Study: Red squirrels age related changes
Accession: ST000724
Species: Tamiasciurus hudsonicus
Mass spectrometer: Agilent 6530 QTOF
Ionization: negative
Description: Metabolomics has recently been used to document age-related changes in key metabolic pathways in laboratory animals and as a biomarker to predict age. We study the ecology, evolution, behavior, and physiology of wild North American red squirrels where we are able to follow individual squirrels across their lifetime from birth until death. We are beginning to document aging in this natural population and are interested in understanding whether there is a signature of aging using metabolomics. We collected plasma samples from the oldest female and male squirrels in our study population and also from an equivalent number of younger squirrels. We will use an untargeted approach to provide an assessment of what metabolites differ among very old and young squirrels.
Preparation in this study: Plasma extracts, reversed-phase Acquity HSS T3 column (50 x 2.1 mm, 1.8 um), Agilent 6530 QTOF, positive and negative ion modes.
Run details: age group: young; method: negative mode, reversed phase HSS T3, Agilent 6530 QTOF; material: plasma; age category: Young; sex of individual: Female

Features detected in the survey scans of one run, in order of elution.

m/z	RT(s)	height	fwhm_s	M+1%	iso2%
173.927	1557	6.6e3	38	-	-
348.952	1558	1.4e3	12	-	-
861.612	1558	1.3e3	9	-	-
197.808	1558	1.8e3	23	-	-
916.582	1559	2.8e3	14	58	61
849.597	1559	2.6e3	13	-	-
850.600	1559	2.6e3	13	41	-
984.569	1559	1.6e3	15	67	-
988.575	1559	1.2e3	13	64	37
173.958	1560	3.9e3	31	-	-
994.596	1560	3.2e3	14	60	26
362.946	1560	2.7e3	26	-	-
944.569	1560	2.2e3	14	56	37
221.902	1560	1.1e3	25	-	-
848.595	1561	5.2e3	14	-	-
820.579	1561	1.4e3	4	45	-
882.623	1562	3.5e3	6	70	-
207.923	1562	2.6e3	31	-	-
201.888	1562	1.4e3	30	-	-
950.605	1562	1.4e3	6	53	-
884.599	1562	1.1e3	5	-	-
843.648	1564	2.5e3	17	55	-
195.811	1565	1.4e3	26	-	-
928.609	1566	1.6e3	4	39	-
846.619	1566	2.0e3	4	53	-
660.570	1566	1.2e3	7	58	46
861.621	1567	1.2e3	5	-	-
756.554	1567	2.3e3	7	56	-
828.646	1567	1.4e3	5	52	-
818.627	1568	1.9e3	6	43	-
914.601	1568	1.6e3	13	64	-
828.656	1568	1.5e3	4	46	-
120.908	1568	1.1e3	16	-	-
339.200	1568	3.6e3	61	-	-
842.628	1568	2.8e3	12	-	-
352.915	1569	1.2e3	5	-	-
695.503	1569	1.1e3	5	64	-
102.939	1570	3.2e3	5	-	-
188.905	1570	1.2e3	5	-	-
822.566	1570	2.3e3	12	49	-
200.861	1570	1.4e3	6	-	-
812.545	1571	1.4e3	3	-	-
477.305	1571	1.4e3	37	-	-
890.551	1571	1.2e3	10	57	-
910.615	1571	1.2e3	12	-	-
754.576	1572	6.0e3	10	57	-
663.521	1572	1.8e3	5	41	-
653.492	1572	5.3e3	6	42	45
812.557	1573	1.5e3	5	54	-
766.571	1574	1.3e3	7	48	-
792.611	1574	2.3e3	7	46	19
816.610	1574	1.2e3	10	65	-
704.559	1575	1.5e3	7	45	-
352.917	1575	1.3e3	9	-	-
184.910	1575	1.1e3	7	-	-
884.620	1575	1.5e3	8	-	-
860.566	1575	1.4e3	8	-	-
915.609	1575	1.1e3	8	-	-
844.653	1576	1.9e3	6	52	-
138.895	1576	1.4e3	51	-	-
796.551	1576	2.3e3	6	49	-
778.576	1576	2.1e3	6	67	28
833.520	1576	1.2e3	16	-	-
940.608	1576	1.2e3	6	-	-
846.624	1577	3.6e3	8	54	36
786.520	1577	1.2e3	6	39	60
174.881	1577	1.2e3	14	-	-
303.898	1578	1.7e3	75	-	-
742.572	1579	1.5e3	6	58	-
183.856	1581	1.2e3	18	-	-
956.975	1582	1.3e3	40	-	-
284.878	1582	1.4e3	10	-	-
259.871	1582	1.2e3	14	-	-
102.939	1583	3.7e3	5	-	-
200.859	1584	2.5e3	12	-	-
230.872	1584	2.0e3	12	-	-
249.843	1584	1.1e3	21	-	-
830.591	1585	1.1e3	5	-	-
102.953	1586	2.2e3	8	-	-
289.919	1586	1.8e3	28	-	-
886.617	1587	2.4e3	7	52	-
954.603	1588	1.1e3	9	61	43
889.619	1589	2.3e3	8	61	-
808.600	1589	1.6e3	8	48	43
860.542	1589	1.5e3	30	-	-
899.648	1589	6.3e3	7	57	25
798.564	1589	4.4e3	6	47	-
967.635	1589	2.6e3	8	64	-
917.603	1589	2.4e3	8	65	-
957.607	1589	1.5e3	8	58	56
985.588	1589	1.2e3	9	57	-
173.926	1590	6.1e3	4	-	-
821.631	1590	4.7e3	7	50	47
164.919	1590	1.9e3	10	-	-
788.535	1590	1.9e3	7	45	47
866.553	1590	1.9e3	7	52	-
884.522	1591	1.1e3	8	-	-
780.591	1591	3.2e3	6	54	20
934.539	1591	1.2e3	6	-	-
173.930	1592	5.5e3	9	-	-
